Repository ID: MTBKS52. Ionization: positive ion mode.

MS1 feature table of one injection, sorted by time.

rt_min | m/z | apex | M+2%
12.43 | 143.965 | 3.9e1 | -
12.43 | 241.888 | 2.3e1 | -
12.43 | 243.886 | 1.9e1 | -
12.43 | 101.508 | 1.2e1 | -
12.44 | 335.264 | 2.9e1 | -
12.45 | 145.957 | 2.1e1 | -
12.45 | 155.001 | 2.0e1 | -
12.46 | 102.132 | 9.1e0 | -
12.46 | 113.018 | 2.5e1 | -
12.46 | 124.958 | 7.4e0 | -
12.47 | 112.519 | 2.7e1 | -
12.49 | 523.357 | 3.1e1 | -
12.49 | 137.968 | 1.3e1 | -
12.49 | 163.989 | 1.2e1 | -
12.49 | 144.986 | 9.1e0 | -
12.50 | 184.988 | 3.9e1 | -
12.50 | 165.987 | 1.5e1 | -
12.50 | 101.511 | 1.1e1 | -
12.50 | 256.912 | 6.1e0 | -
12.51 | 243.892 | 2.1e1 | -
12.51 | 102.012 | 8.1e0 | -
12.52 | 102.126 | 7.5e0 | -
12.52 | 109.517 | 6.1e0 | -
12.52 | 114.077 | 6.1e0 | -
12.52 | 561.380 | 6.1e0 | -
12.52 | 335.257 | 1.5e1 | -
12.52 | 110.524 | 5.1e0 | -
12.53 | 140.997 | 2.8e1 | -
12.53 | 145.961 | 2.0e1 | -
12.54 | 149.025 | 4.1e1 | -
12.54 | 144.990 | 1.4e1 | -
12.54 | 165.983 | 1.3e1 | -
12.54 | 112.960 | 9.1e0 | -
12.54 | 108.025 | 6.5e0 | -
12.57 | 149.028 | 3.7e1 | -
12.57 | 115.966 | 3.0e1 | -
12.57 | 111.980 | 1.2e1 | -
12.57 | 112.968 | 9.1e0 | -
12.58 | 159.969 | 1.1e1 | -
12.59 | 142.985 | 1.4e1 | -
12.60 | 468.397 | 1.8e1 | -
12.60 | 114.079 | 7.5e0 | -
12.60 | 169.977 | 6.1e0 | -
12.62 | 102.095 | 1.0e1 | -
12.62 | 112.092 | 8.1e0 | -
12.63 | 512.410 | 2.3e1 | -
12.63 | 517.376 | 1.3e1 | -
12.64 | 468.386 | 1.9e1 | -
12.64 | 128.954 | 1.7e1 | -
12.65 | 130.969 | 1.0e1 | -
12.65 | 101.511 | 8.1e0 | -
12.66 | 117.963 | 1.5e1 | -
12.66 | 178.999 | 1.0e1 | -
12.67 | 155.004 | 1.2e1 | -
12.67 | 159.976 | 9.7e0 | -
12.67 | 469.388 | 8.1e0 | -
12.68 | 125.969 | 1.6e1 | -
12.71 | 473.352 | 2.4e1 | -
12.72 | 512.421 | 1.3e1 | -
12.72 | 110.519 | 6.1e0 | -
12.73 | 100.014 | 2.0e1 | -
12.73 | 101.073 | 1.6e1 | -
12.73 | 158.006 | 1.0e1 | -
12.73 | 113.522 | 6.1e0 | -
12.74 | 113.968 | 3.7e1 | -
12.74 | 101.508 | 1.5e1 | -
12.74 | 149.029 | 1.0e1 | -
12.74 | 256.918 | 8.1e0 | -
12.75 | 113.015 | 2.5e1 | -
12.75 | 130.008 | 6.1e0 | -
12.76 | 143.962 | 4.7e1 | -
12.76 | 473.342 | 2.1e1 | -
12.76 | 163.989 | 7.1e0 | -
12.77 | 156.999 | 1.3e1 | -
12.77 | 110.521 | 8.0e0 | -
12.78 | 241.886 | 2.6e1 | -
12.78 | 223.989 | 1.8e1 | -
12.78 | 114.076 | 5.7e0 | -
12.79 | 112.519 | 3.0e1 | -
12.79 | 243.888 | 2.7e1 | -
12.79 | 140.961 | 1.2e1 | -
12.79 | 146.980 | 7.1e0 | -
12.80 | 110.018 | 3.8e1 | -
12.80 | 429.322 | 2.9e1 | -
12.80 | 154.972 | 2.0e1 | -
12.82 | 101.012 | 1.0e1 | -
12.82 | 114.014 | 8.7e0 | -
12.84 | 113.967 | 4.1e1 | -
12.86 | 186.977 | 3.4e1 | -
12.86 | 112.520 | 2.2e1 | -
12.86 | 101.070 | 1.4e1 | -
12.86 | 130.968 | 1.3e1 | -
12.86 | 102.510 | 1.2e1 | -
12.86 | 153.967 | 6.1e0 | -
12.87 | 142.991 | 2.2e1 | -
12.87 | 100.012 | 1.8e1 | -
12.87 | 363.316 | 1.5e1 | -
12.87 | 185.985 | 1.0e1 | -
12.87 | 473.341 | 9.5e0 | -
12.90 | 113.018 | 2.7e1 | -
12.90 | 223.996 | 1.9e1 | -
12.90 | 165.996 | 1.3e1 | -
12.90 | 100.962 | 7.1e0 | -
12.90 | 112.974 | 6.1e0 | -
12.91 | 115.967 | 3.3e1 | -
12.91 | 201.005 | 9.1e0 | -
12.92 | 110.020 | 3.2e1 | -
12.92 | 335.255 | 1.4e1 | -
12.92 | 102.091 | 1.0e1 | -
12.93 | 137.972 | 1.5e1 | -
12.93 | 101.505 | 1.3e1 | -
12.93 | 130.011 | 6.1e0 | -
12.94 | 184.986 | 3.8e1 | -
12.94 | 128.951 | 1.5e1 | -
12.94 | 196.000 | 1.0e1 | -
12.94 | 126.981 | 7.8e0 | -
12.95 | 108.022 | 7.7e0 | -
12.95 | 160.985 | 5.1e0 | -
12.95 | 102.129 | 8.1e0 | -
12.96 | 113.015 | 2.3e1 | -
12.96 | 531.286 | 1.6e1 | -
12.96 | 363.328 | 1.2e1 | -
12.96 | 101.010 | 1.2e1 | -
12.96 | 158.004 | 7.1e0 | -
12.97 | 182.972 | 3.6e1 | -
12.97 | 509.293 | 3.6e1 | -
12.98 | 137.967 | 1.2e1 | -
12.99 | 138.977 | 1.9e1 | -
12.99 | 130.968 | 1.1e1 | -
12.99 | 110.523 | 5.1e0 | -
13.00 | 241.890 | 3.0e1 | -
13.00 | 468.390 | 7.1e0 | -
13.00 | 665.137 | 6.1e0 | -
13.00 | 101.967 | 6.1e0 | -
13.01 | 491.275 | 2.2e1 | -
13.01 | 163.991 | 6.1e0 | -
13.02 | 184.990 | 4.5e1 | -
13.02 | 142.965 | 9.7e0 | -
13.02 | 183.972 | 7.1e0 | -
13.03 | 137.973 | 1.1e1 | -
13.03 | 108.026 | 6.1e0 | -
13.04 | 143.962 | 4.7e1 | -
13.04 | 243.888 | 3.7e1 | -
13.04 | 109.521 | 5.1e0 | -
13.05 | 223.993 | 2.3e1 | -
13.05 | 510.288 | 1.0e1 | -
13.05 | 102.505 | 5.1e0 | -
13.06 | 140.995 | 2.8e1 | -
13.06 | 165.990 | 2.6e1 | -
13.06 | 140.998 | 3.1e1 | -
13.06 | 245.882 | 1.4e1 | -
13.07 | 142.993 | 1.7e1 | -
13.07 | 101.510 | 1.2e1 | -
13.07 | 110.516 | 7.1e0 | -
13.09 | 100.970 | 6.9e0 | -
13.09 | 102.131 | 6.1e0 | -
13.09 | 111.983 | 5.6e0 | -
13.11 | 158.966 | 2.8e1 | -
13.11 | 223.991 | 1.9e1 | -
13.11 | 114.015 | 9.1e0 | -
13.11 | 567.244 | 5.6e0 | -
13.12 | 117.961 | 1.6e1 | -
13.12 | 182.972 | 3.5e1 | -
13.13 | 171.151 | 5.1e0 | -
13.17 | 110.018 | 2.8e1 | -
13.17 | 101.072 | 1.4e1 | -
13.17 | 109.520 | 7.1e0 | -
13.17 | 313.914 | 6.1e0 | -
13.18 | 243.893 | 3.2e1 | -
13.18 | 165.993 | 1.6e1 | -
13.18 | 128.952 | 1.1e1 | -
13.18 | 286.910 | 8.1e0 | -
13.18 | 363.820 | 6.1e0 | -
13.21 | 145.955 | 2.1e1 | -
13.23 | 101.968 | 7.1e0 | -
13.23 | 107.065 | 6.1e0 | -
13.23 | 183.968 | 5.1e0 | -
13.23 | 101.509 | 1.3e1 | -
13.24 | 115.966 | 3.1e1 | -
13.24 | 223.997 | 1.9e1 | -
13.26 | 112.519 | 3.3e1 | -
13.26 | 137.968 | 1.4e1 | -
13.27 | 140.998 | 3.0e1 | -
13.27 | 435.255 | 1.8e1 | -
13.27 | 161.982 | 7.1e0 | -
13.27 | 102.508 | 7.1e0 | -
13.29 | 165.993 | 1.8e1 | -
13.29 | 213.896 | 7.1e0 | -
13.30 | 182.966 | 3.8e1 | -
13.30 | 243.889 | 3.2e1 | -
13.30 | 128.951 | 9.4e0 | -
13.31 | 144.986 | 1.7e1 | -
13.31 | 284.912 | 1.2e1 | -
13.31 | 201.987 | 7.1e0 | -
13.33 | 158.965 | 2.0e1 | -
13.33 | 154.964 | 2.0e1 | -
13.34 | 417.235 | 2.3e1 | -
13.34 | 113.518 | 6.1e0 | -
13.34 | 103.958 | 6.1e0 | -
13.34 | 100.013 | 2.1e1 | -
